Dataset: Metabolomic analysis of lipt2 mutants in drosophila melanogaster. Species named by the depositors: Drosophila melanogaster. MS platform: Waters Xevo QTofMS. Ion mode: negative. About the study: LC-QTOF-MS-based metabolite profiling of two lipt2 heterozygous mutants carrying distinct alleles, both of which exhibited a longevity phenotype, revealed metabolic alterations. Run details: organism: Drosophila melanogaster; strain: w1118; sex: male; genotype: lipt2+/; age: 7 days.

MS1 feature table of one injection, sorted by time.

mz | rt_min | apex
101.026 | 12.60 | 3.0e0
102.956 | 12.62 | 6.5e0
182.990 | 12.64 | 1.1e1
155.071 | 12.64 | 7.1e0
96.964 | 12.67 | 9.1e0
114.993 | 12.67 | 2.0e0
128.004 | 12.69 | 6.2e0
188.969 | 12.73 | 5.1e0
115.073 | 12.73 | 3.0e0
288.183 | 12.74 | 1.4e1
60.017 | 12.75 | 1.1e1
91.003 | 12.78 | 5.1e0
111.084 | 12.78 | 3.0e0
182.986 | 12.80 | 9.7e0
128.957 | 12.82 | 1.4e1
89.025 | 12.83 | 1.4e1
118.935 | 12.83 | 2.0e0
130.950 | 12.84 | 8.1e0
101.025 | 12.84 | 7.1e0
105.020 | 12.84 | 5.1e0
96.965 | 12.84 | 3.0e0
73.032 | 12.88 | 7.1e0
125.040 | 12.90 | 5.1e0
135.038 | 12.90 | 2.0e0
268.986 | 12.92 | 8.1e0
128.001 | 12.92 | 7.5e0
91.004 | 12.94 | 6.1e0
100.039 | 12.94 | 2.0e0
182.989 | 12.95 | 1.4e1
104.957 | 12.95 | 4.1e0
61.021 | 12.95 | 3.0e0
125.040 | 12.97 | 5.1e0
168.994 | 12.98 | 4.1e0
89.027 | 13.01 | 1.4e1
60.019 | 13.02 | 8.1e0
143.021 | 13.03 | 7.1e0
72.942 | 13.03 | 2.0e0
113.987 | 13.04 | 4.1e0
262.972 | 13.04 | 3.0e0
130.945 | 13.06 | 5.1e0
60.021 | 13.09 | 8.1e0
91.002 | 13.09 | 8.1e0
157.088 | 13.09 | 5.7e0
120.037 | 13.09 | 3.0e0
239.070 | 13.10 | 2.0e0
290.995 | 13.10 | 2.0e0
99.010 | 13.11 | 4.1e0
148.060 | 13.13 | 4.1e0
102.954 | 13.15 | 6.1e0
73.033 | 13.15 | 4.1e0
121.032 | 13.18 | 4.1e0
115.073 | 13.19 | 4.1e0
73.031 | 13.20 | 6.1e0
128.005 | 13.23 | 1.0e1
89.022 | 13.25 | 1.5e1
91.006 | 13.26 | 1.0e1
103.043 | 13.26 | 3.0e0
159.091 | 13.26 | 3.0e0
169.052 | 13.27 | 4.1e0
99.045 | 13.29 | 3.0e0
102.955 | 13.30 | 6.1e0
227.137 | 13.30 | 2.0e0
211.136 | 13.31 | 6.1e0
194.982 | 13.32 | 4.1e0
305.014 | 13.32 | 3.0e0
101.025 | 13.38 | 4.1e0
132.944 | 13.38 | 3.0e0
60.017 | 13.39 | 1.0e1
223.023 | 13.39 | 9.1e0
91.000 | 13.39 | 7.1e0
70.947 | 13.39 | 3.0e0
130.946 | 13.40 | 1.0e1
179.053 | 13.40 | 4.1e0
87.043 | 13.41 | 5.1e0
228.161 | 13.45 | 8.1e0
217.006 | 13.46 | 1.2e1
157.994 | 13.46 | 5.1e0
156.105 | 13.46 | 4.1e0
121.039 | 13.48 | 3.0e0
157.079 | 13.50 | 8.1e0
91.005 | 13.50 | 5.1e0
61.020 | 13.51 | 4.1e0
158.987 | 13.53 | 7.1e0
87.047 | 13.53 | 5.1e0
228.157 | 13.54 | 7.4e0
103.041 | 13.55 | 6.1e0
128.006 | 13.57 | 9.5e0
657.240 | 13.58 | 4.1e0
91.004 | 13.59 | 6.1e0
102.958 | 13.61 | 8.1e0
104.950 | 13.61 | 5.1e0
129.093 | 13.61 | 4.1e0
125.043 | 13.64 | 6.1e0
143.025 | 13.65 | 1.0e1
157.995 | 13.65 | 7.1e0
121.031 | 13.65 | 6.1e0
100.935 | 13.66 | 8.1e0
313.208 | 13.66 | 6.5e0
61.016 | 13.68 | 6.1e0
96.047 | 13.68 | 3.0e0
129.971 | 13.71 | 8.1e0
223.022 | 13.72 | 6.3e0
109.048 | 13.72 | 2.0e0
60.017 | 13.73 | 1.4e1
113.995 | 13.73 | 6.1e0
776.282 | 13.73 | 4.1e0
87.043 | 13.74 | 5.1e0
61.018 | 13.75 | 6.1e0
103.041 | 13.75 | 4.1e0
89.026 | 13.78 | 1.4e1
130.944 | 13.78 | 5.9e0
213.151 | 13.78 | 5.1e0
223.019 | 13.79 | 5.1e0
228.993 | 13.80 | 4.1e0
61.985 | 13.81 | 2.0e0
703.242 | 13.82 | 5.1e0
87.009 | 13.83 | 3.0e0
105.020 | 13.85 | 7.1e0
91.004 | 13.85 | 6.1e0
109.042 | 13.85 | 4.1e0
154.092 | 13.86 | 4.1e0
73.026 | 13.86 | 3.0e0
272.190 | 13.89 | 5.1e0
120.040 | 13.89 | 3.0e0
275.039 | 13.90 | 5.1e0
87.046 | 13.90 | 5.1e0
693.237 | 13.90 | 5.1e0
191.015 | 13.90 | 2.0e0
132.991 | 13.92 | 4.5e0
61.018 | 13.94 | 4.1e0
129.975 | 13.96 | 4.1e0
143.022 | 13.97 | 8.0e0
187.130 | 13.99 | 3.7e0
179.054 | 14.00 | 4.1e0
143.106 | 14.01 | 1.4e1
209.004 | 14.01 | 5.1e0
144.970 | 14.01 | 3.6e0
221.147 | 14.01 | 3.0e0
113.983 | 14.02 | 4.1e0
169.052 | 14.04 | 8.2e0
226.151 | 14.04 | 5.1e0
194.986 | 14.04 | 4.1e0
59.927 | 14.04 | 3.0e0
585.325 | 14.06 | 2.0e0
132.993 | 14.07 | 6.1e0
115.075 | 14.07 | 4.1e0
155.006 | 14.07 | 2.1e0
60.017 | 14.09 | 1.4e1
201.146 | 14.10 | 7.1e0
103.037 | 14.10 | 5.1e0
118.963 | 14.10 | 2.0e0
340.226 | 14.13 | 4.3e0
566.087 | 14.16 | 8.1e0
91.005 | 14.17 | 1.0e1
116.972 | 14.17 | 5.1e0
102.055 | 14.18 | 3.0e0
576.102 | 14.20 | 7.1e0
255.233 | 14.21 | 6.6e0
125.043 | 14.22 | 8.5e0
73.032 | 14.22 | 8.4e0
511.104 | 14.22 | 7.1e0
132.990 | 14.22 | 4.8e0
639.116 | 14.23 | 1.2e1
131.948 | 14.24 | 7.1e0
229.176 | 14.24 | 6.1e0
411.229 | 14.25 | 1.3e1
157.120 | 14.25 | 1.1e1
723.390 | 14.25 | 5.1e0
143.026 | 14.27 | 1.0e1
99.004 | 14.27 | 4.1e0
448.166 | 14.28 | 1.5e1
61.988 | 14.28 | 5.1e0
72.944 | 14.29 | 6.1e0
384.302 | 14.30 | 1.1e1
349.050 | 14.30 | 9.9e0
113.988 | 14.30 | 7.1e0
128.001 | 14.31 | 1.3e1
475.211 | 14.31 | 9.8e0
157.087 | 14.31 | 5.1e0
132.991 | 14.32 | 6.9e0
199.165 | 14.32 | 6.1e0
374.258 | 14.34 | 6.5e0
132.947 | 14.36 | 5.3e0
102.932 | 14.37 | 4.4e0
446.304 | 14.38 | 6.4e0
102.954 | 14.41 | 8.2e0
91.007 | 14.41 | 8.1e0
156.986 | 14.42 | 1.5e1
129.092 | 14.43 | 4.1e0
156.105 | 14.44 | 1.2e1
60.020 | 14.46 | 1.1e1
125.042 | 14.46 | 8.1e0
256.219 | 14.48 | 5.1e0
91.003 | 14.51 | 1.4e1
61.987 | 14.51 | 7.1e0
200.097 | 14.52 | 6.5e0
128.003 | 14.53 | 9.3e0
464.235 | 14.56 | 4.6e0
422.325 | 14.57 | 9.6e0
328.212 | 14.58 | 7.0e0
